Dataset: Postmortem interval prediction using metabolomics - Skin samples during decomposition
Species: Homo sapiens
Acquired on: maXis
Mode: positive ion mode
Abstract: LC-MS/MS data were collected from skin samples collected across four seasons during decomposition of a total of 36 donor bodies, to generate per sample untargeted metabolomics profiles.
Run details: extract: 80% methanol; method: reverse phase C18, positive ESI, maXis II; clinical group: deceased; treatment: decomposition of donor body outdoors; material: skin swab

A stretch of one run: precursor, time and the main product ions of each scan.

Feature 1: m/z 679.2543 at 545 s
676.495/19|660.540/9|438.215/11|431.341/9|401.290/9|366.126/45|365.133/100|365.083/16|338.115/20|338.091/9|338.061/9|337.109/13|337.086/23|337.050/12|248.173/13|245.162/9|195.150/11|171.106/9

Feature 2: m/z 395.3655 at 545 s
395.362/100|377.323/12|337.093/6|315.298/11|242.211/6|242.184/6|239.245/7|201.149/8|177.171/8|177.127/6|173.131/14|163.146/10|159.121/8|145.093/16|133.099/7|121.067/7|109.098/11|95.084/7

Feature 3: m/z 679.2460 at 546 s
677.502/12|657.469/8|597.898/10|473.287/10|377.333/8|366.143/22|365.132/100|338.113/16|337.109/41|303.194/7|282.250/10|267.123/7|250.244/10|249.097/7|244.168/8|217.162/8|183.194/8|153.091/8

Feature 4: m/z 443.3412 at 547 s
443.347/100|441.381/6|427.394/7|407.389/6|389.180/8|346.366/6|315.102/7|259.030/8|217.191/15|212.254/6|199.154/9|190.147/6|179.067/6|168.129/12|153.133/8|145.089/6|130.159/9|123.122/8

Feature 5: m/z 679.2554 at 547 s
677.545/13|677.516/16|677.480/7|551.325/8|422.358/8|366.145/11|365.133/100|365.058/12|337.103/25|337.069/12|337.038/11|298.269/8|263.214/8|206.159/8|205.120/8|190.131/13|163.080/7|114.097/7

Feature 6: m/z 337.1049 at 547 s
337.110/100|335.046/1|334.271/1|321.308/3|303.322/3|303.289/2|303.268/2|227.064/3|227.030/2|181.158/2|100.048/2|97.097/3|91.057/3

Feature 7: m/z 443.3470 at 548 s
443.344/100|441.342/10|425.316/14|408.307/8|306.258/8|300.241/7|295.304/9|294.233/10|283.232/10|276.242/7|239.232/9|217.178/7|185.126/7|163.141/17|136.124/10|115.080/7|113.099/9|110.064/12

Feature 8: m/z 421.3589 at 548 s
405.357/15|403.314/19|367.200/30|349.183/20|293.110/45|255.222/14|239.153/19|239.135/20|237.064/34|237.038/15|207.208/17|201.170/17|199.005/16|180.992/100|167.152/17|148.890/18|138.096/24|95.068/16

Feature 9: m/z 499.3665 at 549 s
499.369/100|497.365/10|497.336/7|497.291/11|479.365/8|479.142/7|477.121/8|443.313/7|439.353/11|420.390/11|337.097/11|323.253/7|257.178/7|244.169/7|217.161/7|151.146/10|147.117/9|139.081/13

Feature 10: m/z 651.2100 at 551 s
649.514/21|535.342/7|405.308/9|396.241/8|387.211/10|338.108/23|338.071/13|337.103/100|336.939/8|309.131/10|307.165/7|284.191/8|236.116/9|203.167/7|186.113/10|183.062/7|167.099/7|149.126/9

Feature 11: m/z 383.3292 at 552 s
383.328/100|381.306/7|286.175/6|247.242/19|247.198/9|245.216/6|241.151/5|239.120/4|231.170/7|181.127/7|165.169/5|163.157/7|163.134/12|161.098/6|157.105/6|149.020/5|121.096/6|97.090/6

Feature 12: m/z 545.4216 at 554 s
545.415/100|543.453/34|526.437/19|387.152/22|381.304/22|337.108/20|325.260/21|277.168/19|262.178/32|261.151/27|259.108/21|240.165/17|234.120/21|233.104/26|159.104/27|142.082/26|110.094/19|83.078/27

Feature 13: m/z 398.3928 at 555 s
398.392/100|396.372/44|380.374/11|340.738/12|330.325/16|271.163/12|226.248/11|200.163/15|198.185/19|179.154/10|162.097/16|145.105/11|127.113/11|125.088/11|121.064/14|111.082/16|97.091/14|95.067/11

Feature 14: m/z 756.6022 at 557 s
754.565/35|753.645/97|753.605/55|752.558/35|740.626/33|739.596/85|738.583/51|577.530/35|576.532/69|576.488/46|576.460/40|558.524/49|411.370/45|394.337/33|275.203/33|263.260/62|262.250/100|244.171/38

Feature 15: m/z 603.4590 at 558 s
603.455/82|601.447/18|600.440/18|416.228/10|365.135/15|356.286/11|320.197/18|319.188/100|301.165/11|292.190/10|285.302/10|261.156/10|261.111/16|255.288/13|243.175/10|203.183/10|181.075/12|109.066/12

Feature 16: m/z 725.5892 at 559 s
725.588/100|723.581/36|723.539/27|723.412/5|722.570/8|608.409/4|532.379/5|455.397/5|353.162/4|333.164/5|313.165/4|307.268/5|299.142/4|178.106/5|155.090/4|132.101/4|117.086/4|109.098/4

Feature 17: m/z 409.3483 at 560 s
409.348/100|407.379/19|407.218/9|391.333/6|390.325/9|276.271/8|273.264/10|269.232/12|240.147/9|213.172/12|203.147/9|188.159/16|171.120/14|157.081/14|121.063/11|107.049/9|98.106/14|95.090/13

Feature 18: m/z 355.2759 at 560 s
314.312/100|225.148/62

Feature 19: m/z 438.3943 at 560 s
438.397/100|421.440/8|398.217/11|277.227/8|267.274/8|199.886/10|174.130/9|173.133/23|172.130/52

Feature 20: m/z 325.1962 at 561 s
325.195/100|291.183/14|277.147/9|269.142/9|267.122/16|247.202/12|136.050/5|91.056/15

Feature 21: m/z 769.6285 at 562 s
769.622/100|767.584/42|767.485/7|766.637/13|752.528/7|572.532/5|488.317/6|471.349/5|469.258/7|415.317/6|387.255/6|319.213/5|311.909/6|299.157/5|209.113/6|204.155/6|183.213/6|117.092/8

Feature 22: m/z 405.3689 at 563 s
405.373/100|403.387/11|390.264/20|371.304/16|366.083/15|337.094/18|335.288/9|327.136/18|313.157/15|280.253/10|251.205/14|239.084/21|209.112/20|111.085/12|95.086/20

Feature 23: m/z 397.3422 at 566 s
395.360/100|378.329/29|378.289/30|349.178/33|344.160/37|337.066/41|321.269/30|276.284/33|272.259/28|261.238/32|257.192/26|255.151/25|193.098/34|184.166/26|177.155/30|133.094/48|111.117/28|111.107/29

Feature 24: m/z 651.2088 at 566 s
649.530/7|648.515/7|635.593/8|634.561/16|413.278/9|398.357/8|356.304/7|338.105/31|337.290/9|337.099/100|311.251/7|269.164/6|243.239/6|233.142/9|227.193/9|145.101/6|115.062/6|113.054/6

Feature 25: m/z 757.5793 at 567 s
757.583/100|755.610/8|755.559/9|754.600/5|748.969/4|557.398/4|471.269/4|427.306/4|412.408/4|335.216/4|263.237/5|223.163/7|217.196/4|207.097/5|158.876/5|111.118/5|109.098/4|101.100/6

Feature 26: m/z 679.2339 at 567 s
677.521/12|676.619/15|676.580/16|676.414/10|366.138/38|365.403/10|365.188/10|365.135/100|357.336/12|338.109/22|337.098/48|337.047/15|299.221/9|287.166/9|283.250/17|251.122/10|204.153/15|163.108/10

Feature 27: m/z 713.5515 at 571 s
713.550/100|711.573/7|711.414/5|692.684/5|680.471/5|563.367/6|563.307/6|430.292/6|427.179/5|299.284/5|298.266/5|256.164/5|217.196/6|215.174/7|190.985/5|175.132/8|175.108/5|93.078/6

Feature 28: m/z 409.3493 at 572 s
409.355/100|407.210/19|391.267/21|297.279/18|271.242/16|257.219/24|228.136/15|190.166/22|189.157/18|177.151/27|176.891/14|173.133/14|163.152/20|159.114/15|151.053/24|149.127/25|125.130/23|123.121/16

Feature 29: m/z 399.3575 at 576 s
399.361/100|397.242/8|381.439/9|381.336/9|352.147/8|338.079/9|273.218/9|255.201/9|190.084/11|177.100/15|169.048/10|149.111/9|121.103/13|109.058/14|97.066/9|95.091/8|91.053/10|81.075/9

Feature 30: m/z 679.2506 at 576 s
676.540/14|675.561/7|366.132/18|366.101/15|366.060/6|365.136/100|365.059/6|338.114/8|338.086/8|337.108/63|337.050/14|337.018/6|283.256/12|276.223/6|258.179/9|183.108/8|176.136/5|151.100/6

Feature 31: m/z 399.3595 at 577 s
399.355/100|397.323/19|381.352/13|381.336/11|379.277/17|303.294/21|289.291/18|247.252/13|217.167/25|208.218/16|203.146/12|188.119/10|173.141/13|163.150/27|135.104/21|109.095/11|95.091/14|83.052/12

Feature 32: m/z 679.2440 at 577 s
677.530/9|646.480/6|645.471/9|423.327/7|366.143/10|366.103/12|365.134/100|338.092/19|337.178/7|337.104/67|310.281/6|283.243/15|283.205/7|240.055/7|175.114/7|121.089/8|105.067/8|95.085/9

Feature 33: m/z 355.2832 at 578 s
353.056/27|314.988/80|297.224/82|283.280/37|279.163/100|251.187/76|222.049/90

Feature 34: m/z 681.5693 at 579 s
681.566/100|679.523/6|503.325/6|411.372/5|367.136/6|366.141/23|365.137/53|365.034/5|363.258/5|339.116/4|338.104/15|338.061/4|337.101/30|283.235/6|263.230/4|173.134/5|121.100/4|93.070/4

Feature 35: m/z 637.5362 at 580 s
637.536/100|635.538/17|635.478/12|635.353/7|634.500/4|618.486/9|600.570/6|440.353/9|411.310/4|325.188/9|308.298/8|267.258/9|255.232/4|244.190/4|236.101/9|233.227/8|183.112/9|99.046/14

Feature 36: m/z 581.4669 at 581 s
581.473/100|579.501/8|564.419/3|562.513/4|561.497/4|546.495/3|543.490/4|517.414/3|459.821/4|433.316/4|298.203/3|267.160/11|263.248/4|262.263/4|250.259/4|233.231/3|233.214/5|163.152/5

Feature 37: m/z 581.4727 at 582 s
581.478/100|579.458/7|563.541/7|563.503/8|562.518/13|544.502/9|544.128/6|435.923/7|411.306/6|306.110/7|300.296/6|280.262/15|262.255/21|250.257/9|175.132/8|115.078/10|97.070/6|95.075/8

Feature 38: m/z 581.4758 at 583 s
581.474/100|563.523/19|563.481/8|562.524/39|562.442/13|544.501/11|301.293/8|281.276/8|267.113/7|263.252/16|262.253/52|262.188/7|251.152/7|250.180/6|245.221/9|203.186/6|138.103/5|91.055/6

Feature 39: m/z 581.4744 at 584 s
581.468/100|579.469/9|564.529/11|563.511/30|563.469/24|562.522/36|562.446/8|544.509/17|544.462/10|532.499/11|377.326/10|339.299/10|280.262/15|263.248/10|262.253/80|250.244/13|185.133/9|97.073/8

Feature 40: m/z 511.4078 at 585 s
511.407/100|509.586/5|509.491/5|509.460/4|504.083/4|495.342/5|489.811/11|473.378/4|381.793/6|337.104/5|281.280/4|254.247/10|227.136/14|169.069/5|155.143/6|139.084/6|83.087/6|81.068/9

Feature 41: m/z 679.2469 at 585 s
677.619/6|677.584/6|676.665/6|676.606/9|676.559/12|645.589/6|409.380/6|366.140/29|366.094/9|365.132/100|365.055/10|338.105/6|337.105/75|283.267/21|243.101/6|191.184/9|175.131/8|135.119/6

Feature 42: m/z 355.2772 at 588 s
355.281/100|353.206/23|187.000/31|93.069/29

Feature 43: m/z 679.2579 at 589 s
676.609/10|675.463/5|663.458/5|651.498/4|396.233/5|367.138/5|366.136/16|366.099/4|365.132/100|365.045/4|338.106/6|337.102/57|337.024/4|293.205/4|283.257/8|283.239/7|243.164/4|197.121/8

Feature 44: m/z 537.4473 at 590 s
537.454/100|490.829/10|489.806/15|471.678/7|451.774/9|409.099/8|408.459/9|389.177/7|363.801/11|311.247/7|283.279/13|282.241/7|282.194/9|231.061/8|227.141/15|163.144/7|133.088/10|132.096/7

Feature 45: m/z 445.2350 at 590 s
443.344/93|443.311/98|442.391/98|390.173/58|380.263/46|315.099/100|288.031/98|261.096/74|259.721/40|255.268/26|238.118/54|233.182/82|179.014/93

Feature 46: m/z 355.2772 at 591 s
355.276/100|353.186/19|293.151/12

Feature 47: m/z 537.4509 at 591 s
535.381/26|511.899/40|507.788/35|489.807/100|478.398/22|337.108/31|337.076/30|299.823/22|282.283/32|272.809/34|271.288/39|252.249/34|189.114/42|180.979/42|159.097/61

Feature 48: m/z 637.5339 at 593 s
637.534/100|635.524/4|635.488/9|621.448/6|612.862/4|447.288/13|351.702/4|339.051/4|338.102/4|337.102/10|337.068/4|331.228/8|325.214/5|325.192/9|325.130/4|223.151/4|117.094/7|115.076/4

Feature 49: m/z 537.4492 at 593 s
537.447/100|535.290/10|520.519/24|520.487/20|520.375/8|507.799/5|489.769/5|379.779/5|337.115/10|326.808/11|315.274/10|301.797/6|282.281/8|265.281/6|264.263/20|264.222/7|253.278/9|252.274/6

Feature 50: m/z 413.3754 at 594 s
413.371/100|372.192/11|273.252/16|273.216/8|266.001/10|261.247/8|255.169/11|205.153/8|189.169/14|178.149/9|177.112/11|175.148/9|173.102/9|157.107/15|135.122/21|109.067/21|97.065/53|94.038/11

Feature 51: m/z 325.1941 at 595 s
325.193/100|288.156/6|284.820/6|258.937/3|257.046/6|224.891/6|80.948/4

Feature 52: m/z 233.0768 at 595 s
233.074/100|190.900/10

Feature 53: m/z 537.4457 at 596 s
537.438/100|532.393/19|520.513/14|490.439/14|404.909/15|344.180/8|326.211/30|325.220/23|316.723/15|274.249/15|264.275/43|241.067/12|227.197/11|216.914/18|216.798/16|199.138/13

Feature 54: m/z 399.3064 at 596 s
399.311/100|397.378/14|397.308/9|311.299/15

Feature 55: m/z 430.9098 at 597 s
429.328/12|429.302/12|413.269/12|389.793/10|372.216/8|366.139/10|365.130/16|362.920/18|294.946/12|253.197/10|227.939/11|226.948/100|226.909/6|226.889/9|159.966/14|158.948/11|125.133/7|90.977/12

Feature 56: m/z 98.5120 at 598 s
97.006/30|95.002/8|92.949/49|90.954/32|89.003/67|88.003/100|86.999/58

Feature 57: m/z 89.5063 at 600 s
88.003/8|87.004/100|77.997/5|77.980/6

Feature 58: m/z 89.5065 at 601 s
87.993/8|87.004/100|86.001/3|81.938/5|77.999/15
